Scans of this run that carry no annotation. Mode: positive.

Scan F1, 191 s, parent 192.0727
118.070; 6 | 128.054; 52 | 129.055; 5 | 132.049; 18 | 146.065; 100 | 147.068; 7

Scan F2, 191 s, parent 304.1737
72.087; 22 | 86.102; 13 | 130.070; 15 | 132.085; 31 | 132.106; 13 | 144.086; 26 | 146.065; 93 | 159.096; 69 | 170.064; 14 | 188.075; 100
220.031; 13 | 238.042; 16 | 248.025; 13 | 266.036; 19

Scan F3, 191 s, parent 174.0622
91.059; 9 | 104.054; 10 | 105.050; 4 | 117.063; 5 | 118.069; 9 | 128.054; 100 | 129.053; 11 | 132.049; 42 | 133.052; 3 | 146.065; 82
147.067; 6

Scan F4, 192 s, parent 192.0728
118.070; 6 | 128.054; 54 | 129.055; 5 | 132.049; 20 | 146.065; 100 | 147.068; 7

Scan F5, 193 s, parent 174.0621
91.060; 6 | 104.054; 7 | 105.049; 3 | 117.062; 6 | 118.070; 10 | 128.054; 100 | 129.052; 15 | 132.049; 37 | 146.065; 70 | 147.068; 5

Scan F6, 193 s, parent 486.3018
70.072; 7 | 86.102; 14 | 146.065; 3 | 157.102; 17 | 157.138; 16 | 185.097; 16 | 185.132; 19 | 215.143; 100 | 216.145; 13 | 272.164; 4
284.164; 5 | 302.174; 17 | 303.177; 4

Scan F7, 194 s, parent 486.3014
70.072; 11 | 86.102; 29 | 110.077; 6 | 120.086; 7 | 129.107; 7 | 136.080; 8 | 143.122; 6 | 157.102; 14 | 157.139; 16 | 185.096; 14
185.132; 19 | 215.143; 100 | 216.146; 16 | 302.175; 12

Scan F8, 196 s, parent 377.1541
86.101; 5 | 110.075; 6 | 120.086; 9 | 129.107; 7 | 136.081; 4 | 166.090; 5 | 172.091; 14 | 198.070; 6 | 200.086; 5 | 216.081; 9
243.092; 100 | 244.094; 11 | 244.134; 5 | 359.141; 5

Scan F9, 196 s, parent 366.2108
72.088; 10 | 101.076; 10 | 120.085; 16 | 128.113; 17 | 129.107; 11 | 130.071; 11 | 132.086; 16 | 136.080; 85 | 144.086; 13 | 159.097; 55
170.066; 9 | 173.133; 100 | 174.137; 9 | 207.116; 9

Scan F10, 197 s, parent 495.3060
100.081; 3 | 112.118; 7 | 129.144; 4 | 155.123; 10 | 225.096; 7 | 350.179; 5 | 421.215; 11 | 422.219; 4 | 452.258; 9 | 466.273; 28
467.276; 10 | 478.273; 13 | 479.277; 4 | 495.299; 100

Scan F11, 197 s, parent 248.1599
84.087; 14 | 91.060; 7 | 104.067; 7 | 107.054; 19 | 112.117; 24 | 113.076; 12 | 119.055; 7 | 120.062; 11 | 131.054; 12 | 155.123; 66
182.076; 7 | 210.072; 15 | 225.095; 100 | 226.098; 16

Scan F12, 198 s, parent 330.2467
70.072; 24 | 72.087; 79 | 84.088; 15 | 86.103; 82 | 110.078; 48 | 120.087; 22 | 128.113; 19 | 136.081; 35 | 155.122; 23 | 171.154; 89
173.133; 100 | 185.168; 28 | 225.094; 37 | 231.174; 27

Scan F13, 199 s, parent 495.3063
100.081; 4 | 112.117; 7 | 129.144; 5 | 155.123; 11 | 225.095; 8 | 350.178; 5 | 421.215; 11 | 422.218; 3 | 452.257; 9 | 466.272; 29
467.276; 10 | 478.273; 12 | 479.276; 5 | 495.299; 100

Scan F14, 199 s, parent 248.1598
84.087; 18 | 91.060; 12 | 107.054; 14 | 112.117; 26 | 113.076; 13 | 119.054; 8 | 120.062; 12 | 131.054; 14 | 155.123; 66 | 179.090; 8
207.085; 8 | 210.072; 16 | 225.095; 100 | 226.099; 15

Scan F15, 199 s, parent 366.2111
72.087; 21 | 110.076; 18 | 120.086; 49 | 128.112; 98 | 130.070; 20 | 136.080; 100 | 144.086; 19 | 159.096; 61 | 166.091; 76 | 173.133; 65
188.075; 24 | 221.133; 17 | 249.127; 18 | 267.139; 31

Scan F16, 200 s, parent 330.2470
72.087; 80 | 86.102; 48 | 110.076; 13 | 120.086; 5 | 128.112; 12 | 132.107; 16 | 136.081; 7 | 171.154; 100 | 172.157; 8 | 173.133; 56
185.170; 10 | 199.148; 18 | 225.094; 5 | 231.175; 25

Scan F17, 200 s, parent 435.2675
86.102; 100 | 120.085; 72 | 129.109; 40 | 136.081; 46 | 147.119; 27 | 173.133; 92 | 185.168; 69 | 199.112; 62 | 201.127; 27 | 204.138; 43
215.143; 32 | 227.107; 72 | 301.154; 29 | 318.181; 32

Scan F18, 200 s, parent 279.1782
69.076; 7 | 86.102; 100 | 87.104; 4 | 103.060; 3 | 120.086; 56 | 121.089; 4 | 166.091; 10

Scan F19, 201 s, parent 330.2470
72.087; 84 | 84.087; 4 | 86.102; 37 | 110.076; 10 | 120.085; 5 | 128.111; 4 | 132.108; 11 | 171.153; 100 | 172.157; 7 | 173.133; 25
185.169; 11 | 199.148; 7 | 225.095; 4 | 231.172; 18

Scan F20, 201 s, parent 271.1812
84.087; 16 | 107.054; 100 | 108.057; 9 | 112.118; 36 | 113.076; 13 | 135.048; 16 | 148.056; 9 | 150.072; 56 | 151.079; 11 | 155.123; 54
163.079; 18 | 165.095; 23 | 191.075; 51 | 206.121; 12

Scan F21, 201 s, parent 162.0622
89.045; 13 | 92.054; 6 | 94.072; 2 | 105.048; 3 | 116.054; 46 | 120.048; 12 | 129.051; 3 | 134.064; 4 | 144.049; 25 | 145.050; 2
162.059; 100

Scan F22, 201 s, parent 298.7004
84.087; 11 | 86.102; 38 | 110.077; 100 | 111.079; 8 | 120.085; 22 | 132.084; 8 | 143.125; 13 | 159.096; 20 | 166.064; 15 | 166.100; 8
178.138; 12 | 223.160; 14 | 234.128; 15 | 251.153; 19

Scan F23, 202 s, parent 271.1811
84.087; 18 | 107.054; 100 | 112.117; 39 | 113.076; 12 | 121.070; 9 | 135.049; 18 | 148.057; 8 | 150.072; 51 | 151.078; 9 | 155.123; 52
163.080; 20 | 165.095; 22 | 191.075; 41 | 206.121; 11

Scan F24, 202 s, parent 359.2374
86.102; 59 | 87.061; 9 | 98.029; 8 | 120.086; 6 | 132.107; 19 | 138.096; 9 | 141.107; 49 | 155.123; 95 | 156.126; 6 | 166.090; 11
183.117; 45 | 200.144; 100 | 201.131; 7 | 325.178; 6

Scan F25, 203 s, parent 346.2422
74.067; 7 | 86.102; 31 | 101.076; 9 | 110.076; 6 | 120.086; 3 | 142.128; 18 | 143.123; 11 | 159.095; 3 | 169.139; 4 | 187.149; 100
188.150; 6

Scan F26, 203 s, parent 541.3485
86.102; 8 | 112.117; 9 | 129.144; 14 | 155.123; 6 | 191.075; 66 | 192.078; 9 | 200.143; 8 | 241.041; 7 | 248.132; 12 | 319.209; 7
362.247; 6 | 377.257; 31 | 378.260; 9 | 541.341; 100

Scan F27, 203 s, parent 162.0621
89.044; 17 | 92.055; 3 | 116.055; 42 | 117.057; 4 | 120.050; 3 | 134.067; 2 | 144.049; 23 | 145.051; 2 | 162.059; 100

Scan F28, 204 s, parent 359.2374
86.102; 81 | 98.029; 11 | 120.086; 11 | 132.107; 19 | 138.095; 13 | 141.107; 65 | 155.123; 95 | 159.097; 10 | 166.091; 18 | 183.118; 52
188.075; 17 | 200.144; 100 | 201.129; 19 | 212.097; 12

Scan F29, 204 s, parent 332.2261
72.087; 3 | 86.102; 46 | 87.061; 3 | 110.077; 3 | 120.086; 9 | 128.112; 16 | 132.108; 4 | 149.065; 3 | 173.133; 100 | 174.135; 7

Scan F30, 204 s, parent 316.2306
86.102; 100 | 87.105; 3 | 109.107; 12 | 110.077; 4 | 120.086; 6 | 132.106; 6 | 146.066; 4 | 157.139; 95 | 158.141; 4 | 159.096; 4
175.122; 4 | 185.134; 8 | 188.076; 10

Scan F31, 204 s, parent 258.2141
70.071; 4 | 81.075; 8 | 84.089; 5 | 95.092; 4 | 110.077; 7 | 120.086; 12 | 121.106; 5 | 130.069; 3 | 130.091; 5 | 222.190; 42
223.194; 6 | 240.199; 100 | 241.202; 13 | 258.211; 48

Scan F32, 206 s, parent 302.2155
86.102; 100 | 87.105; 4 | 102.097; 4 | 107.054; 8 | 110.077; 5 | 120.086; 7 | 123.122; 3 | 132.107; 17 | 143.123; 90 | 144.124; 6
159.096; 5 | 189.128; 5 | 202.113; 7 | 218.158; 7

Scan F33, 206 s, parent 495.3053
112.118; 13 | 155.123; 28 | 229.159; 19 | 229.206; 24 | 251.074; 18 | 265.090; 65 | 266.094; 12 | 421.214; 10 | 464.258; 13 | 466.273; 28
467.276; 11 | 478.271; 12 | 493.283; 100 | 495.298; 97

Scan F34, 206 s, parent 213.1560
79.060; 19 | 81.075; 5 | 83.055; 5 | 91.060; 10 | 93.075; 27 | 95.055; 5 | 97.070; 5 | 105.051; 6 | 105.076; 5 | 107.091; 14
133.107; 14 | 135.122; 100 | 136.125; 8 | 149.138; 7

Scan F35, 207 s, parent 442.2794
72.087; 5 | 107.055; 11 | 149.065; 4 | 205.138; 18 | 206.122; 100 | 207.125; 14 | 220.138; 8 | 223.149; 5 | 276.211; 14 | 277.195; 17
278.198; 3 | 294.221; 12 | 425.247; 10 | 442.273; 35

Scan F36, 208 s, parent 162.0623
89.044; 16 | 90.047; 1 | 92.055; 3 | 94.071; 2 | 105.050; 2 | 116.055; 42 | 117.058; 4 | 120.049; 5 | 129.051; 2 | 134.064; 2
144.049; 24 | 145.054; 2 | 162.060; 100

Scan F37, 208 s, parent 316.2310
84.087; 6 | 86.102; 100 | 87.102; 5 | 110.076; 9 | 120.085; 11 | 130.071; 5 | 132.107; 25 | 144.085; 5 | 146.065; 11 | 157.138; 39
159.099; 6 | 185.133; 7 | 188.075; 27 | 203.144; 14

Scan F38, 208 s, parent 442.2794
72.087; 6 | 107.055; 13 | 149.065; 5 | 205.138; 19 | 206.122; 100 | 207.125; 15 | 220.138; 8 | 223.148; 5 | 276.211; 12 | 277.196; 17
278.199; 4 | 294.222; 11 | 425.247; 8 | 442.273; 26

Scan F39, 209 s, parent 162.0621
89.044; 18 | 92.055; 2 | 94.072; 2 | 116.055; 45 | 117.057; 2 | 120.049; 6 | 129.049; 2 | 134.065; 3 | 144.049; 23 | 145.052; 3
162.060; 100

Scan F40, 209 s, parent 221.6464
72.087; 4 | 107.055; 100 | 108.058; 7 | 116.055; 4 | 121.070; 5 | 134.065; 6 | 144.049; 9 | 149.064; 3 | 162.060; 48 | 163.063; 5
206.122; 23

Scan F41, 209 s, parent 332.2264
70.072; 5 | 84.086; 3 | 86.102; 43 | 87.061; 4 | 87.105; 3 | 120.085; 6 | 128.113; 11 | 132.107; 6 | 147.051; 3 | 173.134; 100
174.135; 7 | 175.043; 5 | 201.129; 4 | 207.068; 4

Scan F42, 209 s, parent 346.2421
74.068; 6 | 86.102; 100 | 101.075; 6 | 110.078; 5 | 120.086; 5 | 132.107; 13 | 142.126; 12 | 185.169; 10 | 187.149; 59 | 188.152; 5
199.185; 14 | 215.144; 9 | 231.175; 10 | 233.153; 15

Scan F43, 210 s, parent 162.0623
89.044; 21 | 92.055; 3 | 94.071; 2 | 116.055; 52 | 117.059; 4 | 120.050; 7 | 129.050; 2 | 134.065; 4 | 144.049; 25 | 145.052; 2
162.060; 100

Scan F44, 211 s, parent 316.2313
86.102; 100 | 120.086; 5 | 132.086; 8 | 132.107; 7 | 144.086; 8 | 146.067; 8 | 157.139; 64 | 159.097; 28 | 170.064; 6 | 179.076; 7
185.133; 6 | 188.075; 17 | 225.080; 6 | 245.189; 6

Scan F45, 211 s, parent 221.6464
107.055; 43 | 116.054; 8 | 134.065; 15 | 144.049; 18 | 148.044; 8 | 162.060; 100 | 163.064; 10 | 206.121; 9

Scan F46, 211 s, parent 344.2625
70.072; 14 | 72.087; 21 | 86.102; 100 | 132.107; 7 | 142.128; 5 | 183.154; 11 | 185.170; 70 | 187.148; 14 | 199.184; 6 | 213.165; 9
229.159; 35 | 230.162; 4 | 233.154; 5 | 245.189; 14

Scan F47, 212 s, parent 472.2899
137.065; 24 | 205.138; 16 | 206.122; 98 | 207.125; 13 | 235.148; 18 | 236.132; 100 | 237.136; 17 | 276.211; 13 | 277.195; 17 | 294.221; 13
306.221; 16 | 307.206; 18 | 455.257; 20 | 472.283; 73

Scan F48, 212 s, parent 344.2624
70.071; 15 | 72.088; 16 | 86.103; 100 | 87.105; 6 | 120.086; 7 | 132.107; 7 | 142.126; 6 | 183.154; 6 | 185.169; 58 | 187.148; 10
229.159; 34 | 233.154; 6 | 245.190; 12 | 298.074; 7

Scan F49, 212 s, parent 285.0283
65.045; 3 | 86.012; 5 | 92.055; 71 | 108.050; 89 | 109.053; 6 | 110.065; 8 | 120.061; 4 | 130.022; 12 | 132.016; 10 | 152.021; 66
153.025; 4 | 156.016; 100 | 157.019; 6 | 158.013; 3

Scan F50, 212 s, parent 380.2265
74.067; 3 | 86.102; 21 | 101.076; 9 | 120.086; 7 | 142.127; 15 | 143.124; 7 | 166.090; 5 | 187.149; 100 | 188.152; 10 | 215.143; 4
253.169; 4

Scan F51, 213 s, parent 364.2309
72.087; 42 | 86.102; 61 | 91.061; 16 | 104.059; 18 | 110.077; 33 | 120.086; 100 | 136.079; 42 | 159.098; 23 | 166.091; 23 | 171.153; 33
173.134; 17 | 203.130; 17 | 207.119; 22 | 215.143; 17

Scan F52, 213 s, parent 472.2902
72.087; 11 | 137.065; 24 | 205.138; 16 | 206.122; 97 | 207.125; 15 | 235.149; 18 | 236.133; 100 | 237.136; 15 | 277.196; 18 | 294.222; 12
306.222; 14 | 307.207; 17 | 455.257; 16 | 472.284; 61

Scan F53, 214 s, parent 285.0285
80.055; 3 | 86.012; 6 | 92.055; 69 | 108.050; 100 | 109.054; 5 | 110.066; 10 | 120.061; 5 | 130.022; 12 | 132.017; 15 | 152.022; 84
153.025; 7 | 154.017; 5 | 156.016; 93 | 157.018; 6

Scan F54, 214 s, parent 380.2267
74.067; 6 | 86.103; 34 | 101.076; 8 | 110.078; 5 | 120.087; 16 | 124.118; 4 | 142.128; 22 | 143.124; 5 | 166.092; 12 | 169.139; 5
187.149; 100 | 188.151; 10 | 215.145; 5 | 267.140; 5

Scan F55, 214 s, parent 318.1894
86.102; 38 | 110.075; 8 | 120.086; 20 | 130.071; 19 | 130.092; 8 | 132.086; 31 | 144.086; 27 | 146.065; 9 | 157.140; 14 | 159.097; 100
170.064; 18 | 188.077; 25 | 245.141; 77 | 246.143; 9

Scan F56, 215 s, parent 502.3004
72.087; 4 | 86.103; 4 | 137.065; 20 | 235.148; 16 | 236.133; 100 | 237.136; 17 | 250.148; 8 | 253.159; 8 | 306.222; 17 | 307.206; 19
308.210; 4 | 324.232; 14 | 485.268; 11 | 502.295; 58

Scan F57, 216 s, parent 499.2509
72.087; 5 | 110.076; 5 | 120.086; 4 | 137.065; 17 | 179.074; 5 | 235.148; 17 | 236.132; 100 | 237.135; 8 | 250.148; 7 | 253.159; 6
306.221; 16 | 307.205; 18 | 324.232; 15 | 485.267; 10

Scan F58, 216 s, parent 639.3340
116.076; 42 | 120.086; 33 | 263.143; 100 | 264.146; 24 | 265.159; 54 | 279.138; 23 | 293.154; 50 | 295.169; 84 | 313.180; 36 | 323.164; 56
331.189; 20 | 341.174; 21 | 440.221; 41 | 470.232; 25

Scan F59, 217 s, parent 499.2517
72.088; 6 | 86.103; 8 | 110.076; 5 | 120.085; 7 | 137.065; 23 | 235.148; 15 | 236.132; 100 | 237.137; 9 | 250.148; 8 | 253.160; 6
306.222; 13 | 307.205; 18 | 324.233; 11 | 485.268; 8

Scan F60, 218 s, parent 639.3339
116.076; 36 | 120.086; 31 | 263.143; 100 | 264.146; 20 | 265.158; 42 | 279.138; 26 | 293.154; 37 | 295.170; 73 | 313.180; 47 | 323.164; 45
331.189; 26 | 341.174; 22 | 440.221; 39 | 470.233; 22

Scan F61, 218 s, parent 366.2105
86.102; 11 | 87.060; 5 | 103.059; 4 | 110.075; 6 | 120.086; 100 | 121.090; 9 | 136.081; 5 | 144.085; 15 | 159.097; 4 | 162.096; 28
173.134; 5 | 207.117; 98 | 208.121; 9 | 279.173; 6

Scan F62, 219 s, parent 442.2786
86.102; 11 | 147.049; 50 | 187.149; 11 | 204.106; 20 | 205.138; 12 | 206.122; 100 | 207.125; 17 | 215.143; 15 | 276.210; 11 | 277.196; 17
294.220; 22 | 323.096; 15 | 425.247; 13 | 442.274; 25

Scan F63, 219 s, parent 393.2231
86.103; 42 | 120.086; 100 | 121.091; 9 | 130.072; 28 | 136.079; 14 | 141.108; 23 | 155.123; 27 | 156.106; 24 | 164.075; 13 | 166.090; 27
175.093; 13 | 183.117; 27 | 200.144; 35 | 201.128; 58

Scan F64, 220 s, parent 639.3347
116.076; 33 | 120.086; 24 | 218.106; 27 | 236.117; 24 | 263.143; 100 | 265.158; 37 | 279.138; 32 | 293.153; 33 | 295.169; 66 | 313.180; 62
323.164; 50 | 331.190; 46 | 341.174; 33 | 470.232; 26

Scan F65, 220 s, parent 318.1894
117.063; 3 | 130.070; 16 | 132.086; 35 | 142.070; 8 | 144.086; 29 | 159.097; 100 | 160.100; 9 | 170.064; 17 | 301.158; 5

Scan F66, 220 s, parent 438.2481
119.055; 7 | 120.086; 7 | 147.049; 100 | 148.052; 11 | 203.123; 5 | 204.106; 66 | 205.109; 10 | 221.132; 7 | 274.195; 5 | 275.179; 22
292.206; 42 | 293.209; 8 | 323.095; 8 | 438.242; 10

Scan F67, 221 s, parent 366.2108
86.102; 26 | 120.087; 24 | 128.112; 9 | 166.091; 11 | 173.133; 100 | 174.135; 6 | 201.128; 4 | 207.117; 5

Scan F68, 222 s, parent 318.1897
117.064; 3 | 130.070; 16 | 132.086; 36 | 133.089; 3 | 142.070; 6 | 144.086; 29 | 145.090; 3 | 146.065; 3 | 159.097; 100 | 160.080; 4
160.100; 9 | 170.065; 15 | 301.157; 4

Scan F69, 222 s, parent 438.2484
86.102; 9 | 120.086; 26 | 147.049; 100 | 148.053; 12 | 204.106; 70 | 205.111; 10 | 206.121; 14 | 265.090; 9 | 275.179; 19 | 291.069; 24
292.206; 43 | 348.127; 37 | 419.200; 18 | 436.227; 26

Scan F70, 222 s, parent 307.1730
110.077; 4 | 120.086; 3 | 124.080; 4 | 136.081; 77 | 137.085; 6 | 138.096; 55 | 139.099; 4 | 152.075; 10 | 164.075; 100 | 165.079; 9
182.085; 5

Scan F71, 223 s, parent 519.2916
86.102; 15 | 116.076; 60 | 120.086; 51 | 159.098; 9 | 173.134; 11 | 183.154; 9 | 201.127; 11 | 211.148; 100 | 212.151; 15 | 229.158; 41
239.143; 43 | 257.153; 22 | 263.143; 58 | 264.146; 9

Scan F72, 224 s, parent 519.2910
86.102; 17 | 116.076; 57 | 118.091; 10 | 120.086; 60 | 159.097; 8 | 183.152; 9 | 211.148; 100 | 212.151; 13 | 229.158; 40 | 231.176; 8
239.143; 48 | 257.152; 21 | 263.143; 58 | 264.146; 14

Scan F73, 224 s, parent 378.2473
72.088; 20 | 86.102; 100 | 110.077; 6 | 120.085; 47 | 166.091; 21 | 172.120; 12 | 176.112; 7 | 185.170; 68 | 186.173; 7 | 187.151; 9
213.167; 11 | 217.139; 11 | 229.157; 13 | 265.158; 8

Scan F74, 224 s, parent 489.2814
86.102; 20 | 98.102; 15 | 116.076; 26 | 120.087; 43 | 136.080; 11 | 145.066; 53 | 155.123; 6 | 159.094; 7 | 171.153; 18 | 199.148; 100
200.150; 14 | 227.143; 39 | 229.157; 8 | 263.142; 24

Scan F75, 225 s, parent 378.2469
70.072; 12 | 72.087; 17 | 86.102; 89 | 120.086; 100 | 121.089; 11 | 166.091; 17 | 172.121; 9 | 176.111; 9 | 185.169; 45 | 187.149; 9
213.165; 9 | 217.138; 13 | 221.133; 10 | 229.159; 15

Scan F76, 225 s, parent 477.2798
86.103; 5 | 116.076; 29 | 120.086; 37 | 121.089; 3 | 142.128; 5 | 187.149; 100 | 188.152; 11 | 215.143; 33 | 216.147; 5 | 263.143; 35
264.147; 8 | 362.212; 3

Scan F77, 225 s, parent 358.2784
69.078; 3 | 86.102; 100 | 87.103; 4 | 110.077; 12 | 116.074; 4 | 120.085; 13 | 132.106; 5 | 133.107; 4 | 146.063; 4 | 163.079; 4
199.184; 29 | 227.179; 7 | 245.189; 9 | 289.165; 19

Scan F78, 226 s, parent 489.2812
70.072; 11 | 86.102; 27 | 98.103; 13 | 116.075; 29 | 120.086; 50 | 145.066; 42 | 159.096; 11 | 171.154; 18 | 173.133; 12 | 185.170; 13
199.149; 100 | 200.149; 15 | 227.142; 32 | 263.142; 25

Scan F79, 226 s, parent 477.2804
86.102; 6 | 101.076; 4 | 116.076; 31 | 120.086; 40 | 121.089; 4 | 142.127; 5 | 187.149; 100 | 188.151; 12 | 215.143; 29 | 216.146; 3
263.143; 29 | 264.146; 6

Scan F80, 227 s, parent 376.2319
70.072; 31 | 86.102; 19 | 120.086; 75 | 166.090; 8 | 183.153; 13 | 185.170; 5 | 188.075; 7 | 211.148; 5 | 217.141; 13 | 229.159; 17
263.143; 100 | 264.146; 17 | 279.174; 6 | 303.145; 14

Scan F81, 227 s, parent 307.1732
124.081; 10 | 126.096; 8 | 136.081; 63 | 137.084; 6 | 138.096; 54 | 152.077; 10 | 164.075; 100 | 165.078; 8 | 166.091; 4 | 182.085; 6
228.053; 4

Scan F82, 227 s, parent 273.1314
84.087; 32 | 107.054; 8 | 116.055; 4 | 119.092; 4 | 134.065; 7 | 144.087; 8 | 162.060; 100 | 163.066; 6 | 168.086; 11 | 196.118; 5
200.149; 4 | 206.124; 5 | 229.103; 4 | 273.127; 16

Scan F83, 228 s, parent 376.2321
70.072; 16 | 72.088; 9 | 86.102; 17 | 110.076; 4 | 120.086; 100 | 121.089; 6 | 159.096; 4 | 172.119; 6 | 185.170; 7 | 217.139; 9
219.154; 10 | 229.157; 8 | 263.143; 39 | 279.175; 9

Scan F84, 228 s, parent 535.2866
86.102; 17 | 116.076; 48 | 120.086; 45 | 130.091; 15 | 132.070; 61 | 159.095; 9 | 225.164; 34 | 243.175; 12 | 245.153; 100 | 246.156; 15
253.158; 22 | 263.142; 79 | 264.146; 11 | 273.148; 35

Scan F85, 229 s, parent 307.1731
110.076; 7 | 120.084; 11 | 124.081; 31 | 126.097; 7 | 136.080; 61 | 137.085; 7 | 138.097; 52 | 152.076; 6 | 162.060; 21 | 164.076; 100
165.079; 11 | 166.091; 21 | 194.098; 6 | 228.052; 11

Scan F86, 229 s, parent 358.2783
86.102; 100 | 87.105; 5 | 132.106; 5 | 147.120; 4 | 196.099; 4 | 197.105; 4 | 199.185; 36 | 200.190; 4 | 227.180; 3 | 245.190; 16

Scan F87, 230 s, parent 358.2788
86.103; 100 | 87.105; 6 | 120.086; 4 | 132.107; 6 | 196.102; 4 | 199.186; 37 | 227.180; 3 | 245.190; 13

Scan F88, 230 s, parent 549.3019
86.103; 7 | 100.082; 13 | 116.076; 30 | 120.086; 24 | 146.086; 100 | 147.089; 8 | 239.179; 28 | 259.169; 67 | 260.172; 11 | 263.143; 53
264.146; 9 | 267.174; 12 | 287.164; 38 | 288.168; 7

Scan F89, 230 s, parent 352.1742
86.102; 21 | 110.076; 33 | 120.085; 18 | 130.071; 25 | 132.085; 36 | 136.083; 6 | 142.070; 7 | 144.086; 36 | 146.064; 18 | 159.097; 100
160.100; 8 | 170.065; 16 | 196.102; 21 | 223.161; 7

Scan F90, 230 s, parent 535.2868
86.102; 19 | 116.076; 52 | 120.086; 49 | 130.092; 16 | 132.071; 50 | 187.149; 21 | 225.164; 41 | 243.174; 18 | 245.154; 100 | 246.157; 16
253.159; 22 | 263.143; 85 | 264.147; 11 | 273.148; 41

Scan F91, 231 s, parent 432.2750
84.088; 16 | 86.103; 41 | 110.076; 18 | 120.086; 44 | 129.106; 22 | 136.081; 46 | 159.098; 37 | 229.159; 40 | 255.116; 29 | 263.142; 22
273.128; 100 | 274.126; 32 | 279.100; 18 | 284.129; 18

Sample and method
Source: Mus musculus
Instrument: impact
Method: LC-MS C18 positive ESI, maXis Impact
Health: healthy
Treatment: uninfected control
Material: feces
Extract: 50% methanol
Infection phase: post
Latitude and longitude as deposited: 32.84 N, 117.26 W
Time: day 14 post-infection
MassIVE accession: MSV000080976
